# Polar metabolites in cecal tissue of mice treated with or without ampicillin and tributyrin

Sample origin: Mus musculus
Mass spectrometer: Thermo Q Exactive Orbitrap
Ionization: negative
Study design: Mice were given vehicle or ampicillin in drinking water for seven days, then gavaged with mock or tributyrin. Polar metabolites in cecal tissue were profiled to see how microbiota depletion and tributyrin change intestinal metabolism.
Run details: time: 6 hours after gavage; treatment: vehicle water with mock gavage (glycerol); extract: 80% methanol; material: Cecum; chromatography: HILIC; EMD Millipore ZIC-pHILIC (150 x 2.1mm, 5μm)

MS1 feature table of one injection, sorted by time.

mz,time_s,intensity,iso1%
404.310,426,2.9e4,-
146.046,428,1.2e5,-
93.009,428,7.3e4,-
220.018,428,4.2e4,-
136.991,430,1.9e5,-
128.942,430,8.7e4,-
143.035,430,7.1e4,-
212.002,432,2.8e5,10
180.034,432,1.7e5,-
206.033,432,2.9e4,-
186.150,432,2.9e4,-
125.900,432,2.7e4,-
448.041,432,4.3e4,28
713.353,432,2.9e4,33
60.931,434,4.8e4,-
200.094,434,4.1e4,-
119.061,434,4.0e4,-
192.034,434,3.1e4,-
133.060,434,2.8e4,-
533.187,434,2.3e5,21
540.176,434,1.7e5,-
690.329,434,7.5e4,39
477.177,434,3.7e4,24
637.161,434,3.0e4,-
122.036,435,1.3e5,-
135.044,435,7.4e4,-
144.067,435,4.3e4,-
88.988,435,3.7e4,-
329.085,435,3.6e4,-
191.057,435,3.0e4,-
213.089,435,2.9e4,-
466.102,436,1.9e5,18
601.328,436,1.5e5,31
504.222,436,7.8e4,26
465.106,436,4.7e4,-
543.242,436,2.9e4,24
114.936,437,2.6e5,-
144.103,437,7.5e4,-
181.995,437,4.2e4,-
243.160,437,3.9e4,-
79.957,437,3.1e4,-
178.072,437,3.1e4,-
487.198,438,5.1e4,20
145.014,439,7.4e4,-
302.066,439,6.9e4,-
314.100,439,2.7e4,-
60.978,441,1.4e5,-
125.900,441,3.7e4,-
117.019,441,3.2e4,-
118.051,441,2.8e4,-
458.262,442,3.6e4,26
133.052,443,1.9e5,-
93.046,443,1.7e5,-
61.008,443,1.4e5,-
93.010,443,1.0e5,-
107.038,443,5.6e4,-
160.052,443,5.3e4,-
190.073,443,3.2e4,-
109.004,443,2.7e4,-
56.996,445,6.0e4,-
227.104,445,3.1e4,-
117.056,447,2.4e5,-
94.981,447,1.9e5,-
60.931,447,4.0e4,-
338.197,447,3.3e4,-
141.019,449,3.9e4,-
60.962,449,3.8e4,-
117.997,451,8.6e4,-
79.957,451,5.7e4,-
73.018,453,2.5e5,-
122.036,453,1.7e5,-
91.040,453,1.5e5,-
60.978,453,9.7e4,-
198.078,453,8.4e4,-
184.062,453,5.7e4,-
194.049,453,5.3e4,-
112.040,453,3.6e4,-
151.051,453,3.6e4,-
76.970,453,3.5e4,-
615.307,453,2.7e4,33
468.104,455,1.0e5,-
114.936,457,1.9e5,-
61.008,457,1.5e5,-
148.061,457,1.2e5,-
164.986,457,8.4e4,-
119.025,457,4.2e4,-
260.094,457,4.1e4,-
148.991,457,3.8e4,-
128.072,457,3.6e4,-
479.166,457,6.0e4,19
133.052,458,1.9e5,-
79.957,458,9.6e4,-
162.067,458,7.1e4,-
161.083,458,5.2e4,-
160.052,458,4.8e4,-
162.078,458,4.4e4,-
97.004,458,4.0e4,-
60.931,458,3.9e4,-
150.031,458,3.9e4,-
110.044,458,3.2e4,-
